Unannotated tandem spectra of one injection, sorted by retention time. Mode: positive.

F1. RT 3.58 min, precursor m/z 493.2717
- intense, above 40% of base peak: 491.2570, 493.2730
- faint, below 10%: 137.0361, 187.0580, 225.0997, 251.1113, 279.1118, 291.1462, 335.1721, 473.2500, 475.2594, 476.2653, 477.2550, 490.2468

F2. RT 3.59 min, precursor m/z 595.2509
- intense, above 40% of base peak: 593.3241, 595.2502
- moderate, 10-40%: 137.0374, 323.1709, 592.3177, 593.2358
- faint, below 10%: 159.0221, 159.0960, 163.0535, 195.0839, 235.1195, 293.1249, 325.1248, 333.1584

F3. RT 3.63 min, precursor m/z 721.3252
- intense, above 40% of base peak: 219.0857
- moderate, 10-40%: 137.0374, 220.0899
- faint, below 10%: 189.0728, 355.1436

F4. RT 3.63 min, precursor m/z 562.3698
- intense, above 40% of base peak: 110.0470, 213.1420, 237.1199, 350.2097, 449.2821, 562.3669
- moderate, 10-40%: 178.1157, 185.1466, 223.1395, 251.1378, 332.1984, 421.2892, 534.3732, 559.2777

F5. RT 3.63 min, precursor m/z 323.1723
- intense, above 40% of base peak: 323.1733
- moderate, 10-40%: 121.0781, 304.2149, 321.1574
- faint, below 10%: 105.0477, 107.0594, 109.0388, 119.0605, 123.0565, 131.0640, 133.0783, 137.0364, 137.0729, 305.1614

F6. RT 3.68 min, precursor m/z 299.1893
- intense, above 40% of base peak: 159.0606
- moderate, 10-40%: 131.0628, 145.0797, 160.0652, 299.1893
- faint, below 10%: 81.0427, 125.0726, 145.0423, 149.0744, 171.0629, 171.0947, 195.0986, 197.1144, 199.0951

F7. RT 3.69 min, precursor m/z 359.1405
- intense, above 40% of base peak: 137.0371
- moderate, 10-40%: 198.1675, 357.1944
- faint, below 10%: 91.0260, 94.0165, 107.0608, 119.0642, 122.0126, 130.0983, 138.0400, 142.0982, 169.0815, 175.0600, 263.0903

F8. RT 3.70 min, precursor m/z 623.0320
- intense, above 40% of base peak: 540.0042, 623.0316
- moderate, 10-40%: 331.9450, 393.9636, 413.9716, 455.9810, 475.9893, 477.9842, 558.0156
- faint, below 10%: 351.9521, 353.9466, 415.9651, 457.9773, 541.0079

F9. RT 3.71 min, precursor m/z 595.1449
- intense, above 40% of base peak: 147.0226, 287.0431
- moderate, 10-40%: 288.0456, 592.3159, 593.3286
- faint, below 10%: 119.0257, 148.0257, 165.0339

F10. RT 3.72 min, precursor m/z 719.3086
- intense, above 40% of base peak: 219.0853
- moderate, 10-40%: 137.0375, 189.0721, 220.0903
- faint, below 10%: 153.0351, 201.0742, 221.0991, 421.2207, 561.2526, 579.2584, 716.3877, 717.3723

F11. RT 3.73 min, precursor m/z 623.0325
- intense, above 40% of base peak: 540.0037, 623.0326
- moderate, 10-40%: 393.9637, 413.9717, 415.9649, 455.9831, 475.9904, 477.9854, 541.0041, 558.0150
- faint, below 10%: 147.0230, 331.9429, 351.9496, 621.3586

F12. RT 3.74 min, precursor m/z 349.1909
- intense, above 40% of base peak: 349.1889
- moderate, 10-40%: 109.0747, 119.0593, 133.0786, 143.0647, 149.0750, 171.0974, 175.0543, 185.1144, 285.1733, 331.1783, 333.1925, 347.1754, 347.2197

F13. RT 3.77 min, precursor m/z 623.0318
- intense, above 40% of base peak: 540.0040, 623.0314
- moderate, 10-40%: 393.9626, 455.9832, 475.9882, 477.9859, 558.0145
- faint, below 10%: 331.9459, 351.9510, 413.9691, 415.9686, 457.9775, 541.0073, 621.3582

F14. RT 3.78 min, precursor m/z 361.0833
- intense, above 40% of base peak: 301.0593
- moderate, 10-40%: 255.0518, 259.0459, 273.0634, 283.0482, 302.0622
- faint, below 10%: 227.0546, 231.0492, 274.0656, 304.0465, 319.0697

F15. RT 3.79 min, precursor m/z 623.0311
- intense, above 40% of base peak: 540.0041, 623.0324
- moderate, 10-40%: 393.9635, 455.9841, 475.9889, 477.9862, 541.0077, 558.0151
- faint, below 10%: 289.9302, 331.9450, 351.9504, 413.9690, 415.9654, 457.9785

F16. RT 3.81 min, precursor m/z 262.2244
- intense, above 40% of base peak: 214.2002
- moderate, 10-40%: 88.0484, 215.2037, 262.2242
- faint, below 10%: 109.0401, 118.0626, 119.0623, 123.0567, 127.0080, 135.0947, 149.0762

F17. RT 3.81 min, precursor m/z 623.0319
- intense, above 40% of base peak: 540.0038, 623.0313
- moderate, 10-40%: 393.9634, 413.9704, 455.9833, 475.9900, 477.9854, 558.0123
- faint, below 10%: 331.9417, 351.9511, 415.9650, 457.9799, 541.0067, 621.3608

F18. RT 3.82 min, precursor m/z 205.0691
- intense, above 40% of base peak: 161.0391, 162.0464, 190.0445, 205.0692
- moderate, 10-40%: 175.0210
- faint, below 10%: 91.0272, 105.0081, 105.0446, 133.0434, 139.0528, 147.0246, 163.0475, 191.0461, 203.0519

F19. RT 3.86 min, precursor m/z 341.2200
- intense, above 40% of base peak: 341.2208
- moderate, 10-40%: 105.0437, 121.0769, 135.0949, 137.0372, 143.0647
- faint, below 10%: 109.0740, 131.0610, 145.0781, 157.0813, 189.1098, 239.0381, 253.0616, 263.0895

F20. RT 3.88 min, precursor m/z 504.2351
- intense, above 40% of base peak: 504.2368
- moderate, 10-40%: 133.0791, 135.0939, 137.0402, 148.0174, 175.0935, 199.0576, 202.0323, 213.1079, 249.0955, 251.1109, 501.2403, 501.2737, 502.2785

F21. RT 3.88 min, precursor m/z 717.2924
- intense, above 40% of base peak: 137.0374, 219.0850
- moderate, 10-40%: 163.0556, 220.0918, 461.1882, 715.3859
- faint, below 10%: 175.0569, 189.0735, 335.1744, 347.1696, 399.2617, 449.2503, 475.1794, 665.2787

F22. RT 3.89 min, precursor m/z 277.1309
- intense, above 40% of base peak: 218.0779, 233.1021
- moderate, 10-40%: 205.1051, 232.0933, 234.1052, 277.1315
- faint, below 10%: 135.0575, 165.0354, 177.1083, 189.0723, 190.0794, 202.0814, 219.0816, 231.0869

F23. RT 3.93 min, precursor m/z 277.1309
- intense, above 40% of base peak: 232.0938, 277.1308
- moderate, 10-40%: 165.0349, 203.0897, 231.0863, 247.0824, 248.0892
- faint, below 10%: 205.0683, 216.0982, 217.0693, 218.0773, 231.1223, 233.0983, 259.1188

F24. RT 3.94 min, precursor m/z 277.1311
- intense, above 40% of base peak: 231.0864, 232.0939, 277.1309
- moderate, 10-40%: 121.0776, 165.0346, 203.0896, 248.0896
- faint, below 10%: 123.0571, 189.0729, 217.0699, 218.0783, 233.0988, 247.0820, 259.1198

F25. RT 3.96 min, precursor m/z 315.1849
- intense, above 40% of base peak: 159.0604, 313.1693
- moderate, 10-40%: 131.0622, 143.0621, 157.0800, 160.0627, 185.0773, 211.0963, 252.1369, 267.1614
- faint, below 10%: 145.0787, 171.0971, 197.0767, 269.1769

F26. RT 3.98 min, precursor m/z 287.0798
- intense, above 40% of base peak: 167.0142
- moderate, 10-40%: 119.0257, 147.0227, 287.0793
- faint, below 10%: 168.0178, 285.0638

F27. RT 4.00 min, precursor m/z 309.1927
- intense, above 40% of base peak: 309.1931
- moderate, 10-40%: 91.0283, 105.0444, 135.0958, 145.0789, 213.1458, 231.1581, 307.1845
- faint, below 10%: 97.0379, 109.0742, 121.0772, 149.0749, 165.0355, 187.0946

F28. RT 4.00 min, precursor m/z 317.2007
- intense, above 40% of base peak: 203.0892
- moderate, 10-40%: 157.0806, 161.0757, 171.0617, 188.0659, 204.0920, 215.0889, 229.1090, 253.1794, 317.2015
- faint, below 10%: 145.0792, 149.0756, 159.0963, 189.0710

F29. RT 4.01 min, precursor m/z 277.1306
- intense, above 40% of base peak: 231.0860, 233.1015, 277.1301
- moderate, 10-40%: 205.1079, 218.0782, 232.0930, 234.1043
- faint, below 10%: 91.0278, 95.0588, 159.0611, 189.0702, 217.0697, 247.1175, 259.1188

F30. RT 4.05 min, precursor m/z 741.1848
- intense, above 40% of base peak: 147.0226
- moderate, 10-40%: 148.0257, 287.0430
- faint, below 10%: 119.0257, 165.0346, 288.0469

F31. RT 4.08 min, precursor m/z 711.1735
- intense, above 40% of base peak: 213.0230
- moderate, 10-40%: 115.0146, 214.0262, 425.1165
- faint, below 10%: 147.0231, 426.1213

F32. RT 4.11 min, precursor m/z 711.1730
- intense, above 40% of base peak: 213.0222
- moderate, 10-40%: 115.0145, 214.0257, 425.1187
- faint, below 10%: 85.0012, 137.0372, 147.0228, 331.1806, 399.2043, 426.1226, 708.3607, 709.3254, 709.3960

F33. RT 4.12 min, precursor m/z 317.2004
- intense, above 40% of base peak: 147.0587, 177.0363, 181.0313, 243.0879
- moderate, 10-40%: 95.0587, 107.0240, 119.0617, 121.0775, 147.0961, 163.0910, 173.1128, 197.1155, 271.0830, 317.1998

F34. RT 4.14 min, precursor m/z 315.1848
- intense, above 40% of base peak: 147.0591
- moderate, 10-40%: 149.0759, 163.0922, 177.0369, 181.0312, 243.0881
- faint, below 10%: 107.0247, 119.0252, 137.0380, 148.0632, 161.0758, 171.0601, 187.0941, 269.1776

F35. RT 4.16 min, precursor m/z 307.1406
- intense, above 40% of base peak: 307.1405
- moderate, 10-40%: 91.0287, 305.1591
- faint, below 10%: 79.0262, 81.0415, 95.0598, 109.0399, 109.0758, 121.0756, 135.0929, 147.0942, 149.1110, 173.1130, 187.1290

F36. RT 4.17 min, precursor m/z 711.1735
- intense, above 40% of base peak: 213.0228
- moderate, 10-40%: 115.0144, 214.0264, 425.1155
- faint, below 10%: 85.0004, 426.1189

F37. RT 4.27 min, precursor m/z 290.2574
- intense, above 40% of base peak: 242.2336
- moderate, 10-40%: 88.0488, 243.2369, 290.2565
- faint, below 10%: 118.0627

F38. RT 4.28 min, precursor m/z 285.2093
- intense, above 40% of base peak: 145.0798
- moderate, 10-40%: 146.0828, 147.0965, 285.2090
- faint, below 10%: 109.0751, 133.0800, 143.0622, 157.0819, 159.0970, 161.1114, 169.0802, 171.0963, 197.1149

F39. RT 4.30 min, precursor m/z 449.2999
- intense, above 40% of base peak: 449.2986
- moderate, 10-40%: 107.0612, 145.0795, 159.0956, 169.0815, 171.0974, 183.0979, 185.1149, 211.1302, 237.1480, 255.1606, 431.2881, 447.2362, 447.2745

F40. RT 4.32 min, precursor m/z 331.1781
- intense, above 40% of base peak: 331.1785
- moderate, 10-40%: 109.0767, 285.1736
- faint, below 10%: 107.0597, 123.0186, 133.0797, 145.0770, 147.0952, 187.0933, 189.0756, 267.1596, 269.1748, 315.1858, 329.1598

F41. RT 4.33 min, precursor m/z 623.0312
- intense, above 40% of base peak: 540.0032, 623.0315
- moderate, 10-40%: 393.9642, 413.9714, 415.9645, 455.9828, 475.9890, 477.9852, 558.0156
- faint, below 10%: 331.9446, 351.9530, 353.9468, 541.0043, 621.3931

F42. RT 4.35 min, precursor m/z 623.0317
- intense, above 40% of base peak: 540.0033, 623.0320
- moderate, 10-40%: 393.9626, 413.9727, 455.9819, 475.9893, 477.9849, 558.0156
- faint, below 10%: 289.9334, 329.9477, 331.9439, 351.9510, 415.9673, 541.0082

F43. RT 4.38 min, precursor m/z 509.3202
- intense, above 40% of base peak: 509.3199
- moderate, 10-40%: 493.1805, 507.3010
- faint, below 10%: 119.0617, 123.0565, 147.0955, 151.0540, 157.0806, 159.0975, 171.0962, 183.0979, 197.1149, 494.1854, 506.3107

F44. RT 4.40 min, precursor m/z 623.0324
- intense, above 40% of base peak: 540.0046, 623.0316
- moderate, 10-40%: 393.9644, 413.9716, 415.9653, 455.9839, 475.9890, 477.9848, 558.0144
- faint, below 10%: 289.9313, 331.9456, 351.9533, 457.9769, 541.0050

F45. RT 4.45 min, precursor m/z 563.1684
- intense, above 40% of base peak: 291.0534
- moderate, 10-40%: 263.0570, 292.0566, 309.0645
- faint, below 10%: 91.0276, 215.0179, 310.0681

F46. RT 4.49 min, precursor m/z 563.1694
- intense, above 40% of base peak: 291.0539
- moderate, 10-40%: 184.0559, 263.0560, 292.0575, 309.0654, 560.3323, 561.3259, 561.3629
- faint, below 10%: 149.0743, 159.0956, 227.1259, 310.0646, 521.2756, 525.3288

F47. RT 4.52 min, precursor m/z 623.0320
- intense, above 40% of base peak: 540.0049, 623.0329
- moderate, 10-40%: 393.9636, 455.9842, 475.9899, 477.9861, 558.0148, 620.3558
- faint, below 10%: 331.9437, 413.9727, 415.9645, 541.0063, 619.3583, 621.3671

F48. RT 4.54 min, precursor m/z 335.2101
- intense, above 40% of base peak: 221.1369
- moderate, 10-40%: 137.0370, 147.0951, 151.0555, 177.0357, 179.0863, 222.1405, 335.2081
- faint, below 10%: 121.0776, 133.0793, 138.0424, 157.0816, 163.0923, 333.1946

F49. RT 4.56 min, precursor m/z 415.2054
- intense, above 40% of base peak: 119.0616
- moderate, 10-40%: 107.0606, 120.0647, 135.0581

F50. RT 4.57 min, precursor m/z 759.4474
- intense, above 40% of base peak: 437.1879
- moderate, 10-40%: 438.1913, 757.4428
- faint, below 10%: 439.1936, 759.4375

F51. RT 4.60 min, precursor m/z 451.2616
- intense, above 40% of base peak: 451.2607
- moderate, 10-40%: 156.0195, 269.1209, 283.1370, 311.2446, 350.1653, 351.1647, 406.3243, 419.2373, 449.2446, 449.2866
- faint, below 10%: 95.0586, 135.0962, 407.3292

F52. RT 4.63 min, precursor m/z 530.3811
- intense, above 40% of base peak: 132.0432
- moderate, 10-40%: 527.3312, 530.3801
- faint, below 10%: 133.0449, 381.3076, 451.1741, 528.3401

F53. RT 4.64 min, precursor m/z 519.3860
- intense, above 40% of base peak: 184.0548
- moderate, 10-40%: 104.0818, 387.3184
- faint, below 10%: 124.9764, 135.0946, 147.0959, 185.0583, 517.3116

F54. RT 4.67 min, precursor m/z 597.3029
- intense, above 40% of base peak: 337.2640
- moderate, 10-40%: 154.9895, 338.2678, 594.3322
- faint, below 10%: 95.0598, 98.9581, 173.0014, 263.2229

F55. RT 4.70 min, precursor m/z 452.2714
- intense, above 40% of base peak: 311.2468
- moderate, 10-40%: 280.2509, 312.2539
- faint, below 10%: 95.0592, 109.0765, 119.0631, 121.0753, 123.0952, 135.0929, 137.1100, 173.1126, 215.1261, 299.2462, 353.1944

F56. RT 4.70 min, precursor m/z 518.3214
- intense, above 40% of base peak: 184.0546, 337.2640
- moderate, 10-40%: 104.0819, 515.2626, 516.2653, 518.3180
- faint, below 10%: 81.0421, 86.0691, 121.0774, 123.0928, 133.0785, 159.0952, 185.0591, 350.2605

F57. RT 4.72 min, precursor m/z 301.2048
- intense, above 40% of base peak: 147.0592, 197.1150, 301.2047
- moderate, 10-40%: 121.0775, 131.0625, 155.0648, 187.0937, 198.1190, 223.1316, 259.1552
- faint, below 10%: 133.0795, 147.0956, 157.0805, 159.0951

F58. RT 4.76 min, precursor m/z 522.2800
- intense, above 40% of base peak: 337.2639
- moderate, 10-40%: 88.0125, 98.9588, 154.9892, 173.0016, 263.2249, 338.2678, 350.2606
- faint, below 10%: 95.0597, 106.0246, 109.0773, 123.0938, 147.0953, 245.2106

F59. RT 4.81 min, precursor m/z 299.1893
- intense, above 40% of base peak: 131.0629, 133.0780, 145.0790, 155.0650, 173.1147, 211.1305, 253.1802
- moderate, 10-40%: 147.0956, 159.0963, 171.0969, 183.0997, 185.1130, 197.1157, 254.1819

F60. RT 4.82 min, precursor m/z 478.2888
- intense, above 40% of base peak: 337.2642
- moderate, 10-40%: 306.2683, 338.2672
- faint, below 10%: 95.0592, 109.0764, 135.0951, 154.9885, 263.2234, 307.2716, 475.3141

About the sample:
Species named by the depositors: Several mushrooms species
MS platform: impact HD
Material: mushroom fruiting body tissue
Setting: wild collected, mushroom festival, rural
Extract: methanol
Title: Mount Pisgah Mushrooms 2019 Samples
Tags: Mushrooms, Mount Pisgah
MassIVE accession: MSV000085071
